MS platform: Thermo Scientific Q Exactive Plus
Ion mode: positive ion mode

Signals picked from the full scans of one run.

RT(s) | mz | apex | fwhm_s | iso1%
741 | 453.3058 | 1.2e6 | 6 | 24
741 | 887.4434 | 1.2e6 | 3 | 95
741 | 865.4295 | 1.1e6 | 4 | 111
741 | 454.2105 | 1.0e6 | 2 | -
741 | 626.9909 | 9.7e5 | 3 | 81
741 | 247.0814 | 8.9e5 | 4 | -
741 | 675.6768 | 7.6e5 | 3 | 88
741 | 193.0495 | 7.4e5 | 6 | -
741 | 464.3321 | 7.0e5 | 3 | 42
741 | 661.0010 | 6.3e5 | 3 | 83
741 | 875.4754 | 5.1e5 | 5 | 56
741 | 486.3453 | 5.0e5 | 5 | 85
742 | 799.3907 | 1.8e6 | 4 | 88
742 | 821.4036 | 1.6e6 | 4 | 81
742 | 534.3455 | 9.0e5 | 4 | -
742 | 379.1236 | 8.2e5 | 3 | -
742 | 612.3159 | 8.0e5 | 6 | -
742 | 583.2993 | 7.7e5 | 5 | -
742 | 597.6402 | 7.0e5 | 2 | -
742 | 481.2983 | 6.1e5 | 6 | -
742 | 646.3263 | 5.3e5 | 3 | 99
742 | 383.3309 | 5.0e5 | 3 | -
743 | 755.3646 | 2.9e6 | 3 | 70
743 | 777.3776 | 2.2e6 | 3 | 88
743 | 214.2530 | 8.1e5 | 7 | -
743 | 850.4064 | 7.9e5 | 3 | 89
743 | 828.3932 | 6.7e5 | 3 | 90
743 | 568.2899 | 5.7e5 | 3 | 107
743 | 595.1446 | 3.7e6 | 2 | 33
743 | 689.3253 | 3.2e6 | 4 | 77
743 | 612.1714 | 3.1e6 | 2 | 36
743 | 711.3384 | 2.9e6 | 3 | 77
743 | 733.3516 | 2.5e6 | 4 | 87
743 | 577.1338 | 1.3e6 | 2 | -
743 | 784.3674 | 9.4e5 | 3 | 83
743 | 806.3804 | 7.6e5 | 3 | 95
744 | 667.3123 | 3.3e6 | 4 | 64
744 | 645.2992 | 2.9e6 | 4 | 67
744 | 382.2436 | 1.1e6 | 6 | -
744 | 740.3410 | 1.1e6 | 3 | 80
744 | 718.3279 | 9.7e5 | 4 | 89
744 | 297.1707 | 9.5e5 | 3 | 38
744 | 149.0234 | 9.4e5 | 6 | -
744 | 762.3542 | 8.1e5 | 4 | 89
744 | 658.7994 | 6.5e5 | 4 | -
744 | 647.2526 | 5.5e5 | 2 | -
744 | 498.3272 | 5.5e5 | 9 | -
744 | 923.4999 | 5.4e5 | 2 | -
745 | 333.6820 | 2.2e6 | 2 | 37
745 | 623.2861 | 1.9e6 | 4 | 65
745 | 471.3482 | 1.4e6 | 2 | -
745 | 696.3146 | 1.2e6 | 4 | 71
745 | 601.2728 | 1.1e6 | 4 | 67
745 | 489.3576 | 1.0e6 | 2 | -
745 | 674.3019 | 9.9e5 | 3 | 85
745 | 1096.4598 | 9.8e5 | 3 | 48
745 | 313.1687 | 7.8e5 | 3 | -
745 | 1140.4857 | 6.8e5 | 4 | -
745 | 441.3729 | 5.2e5 | 2 | -
746 | 656.1974 | 1.6e6 | 3 | -
746 | 639.1709 | 1.4e6 | 3 | -
746 | 920.3547 | 1.4e6 | 4 | 44
746 | 964.3806 | 1.3e6 | 3 | 53
746 | 1008.4075 | 1.3e6 | 3 | 56
746 | 579.2601 | 1.0e6 | 2 | 69
746 | 788.2760 | 1.0e6 | 4 | 31
746 | 1052.4343 | 9.2e5 | 4 | 69
746 | 652.2890 | 8.8e5 | 4 | 79
746 | 621.1602 | 8.6e5 | 2 | -
746 | 557.2468 | 8.4e5 | 3 | -
746 | 630.2760 | 7.6e5 | 3 | 73
746 | 744.2499 | 7.3e5 | 3 | -
746 | 390.3579 | 7.2e5 | 2 | -
746 | 367.5623 | 6.6e5 | 2 | -
746 | 258.2795 | 6.5e5 | 5 | -
747 | 876.3283 | 1.4e6 | 3 | 40
747 | 832.3024 | 1.2e6 | 4 | 48
747 | 346.3318 | 9.7e5 | 3 | -
747 | 410.2387 | 7.5e5 | 4 | -
747 | 535.2334 | 6.1e5 | 3 | -
747 | 298.2743 | 1.5e6 | 3 | 19
748 | 272.2949 | 1.1e6 | 3 | -
749 | 130.5217 | 5.3e5 | 43 | -
750 | 432.2381 | 4.7e6 | 3 | 24
750 | 437.1933 | 2.1e6 | 3 | 24
750 | 556.3631 | 1.0e6 | 2 | -
750 | 156.9908 | 8.8e5 | 75 | -
750 | 135.0803 | 5.1e5 | 4 | -
750 | 484.3479 | 2.8e6 | 5 | 23
750 | 200.9957 | 1.3e6 | 27 | -
750 | 467.3214 | 7.9e5 | 5 | -
751 | 315.2532 | 2.7e6 | 3 | -
751 | 297.2426 | 2.5e6 | 3 | 23
751 | 279.2320 | 1.5e6 | 3 | -
751 | 556.4055 | 1.1e6 | 7 | 32
751 | 370.2953 | 8.6e5 | 3 | -
752 | 396.2594 | 2.9e6 | 5 | 22
752 | 141.9586 | 2.8e6 | 44 | -
752 | 286.1439 | 1.7e6 | 3 | -
752 | 108.5175 | 7.0e5 | 63 | -
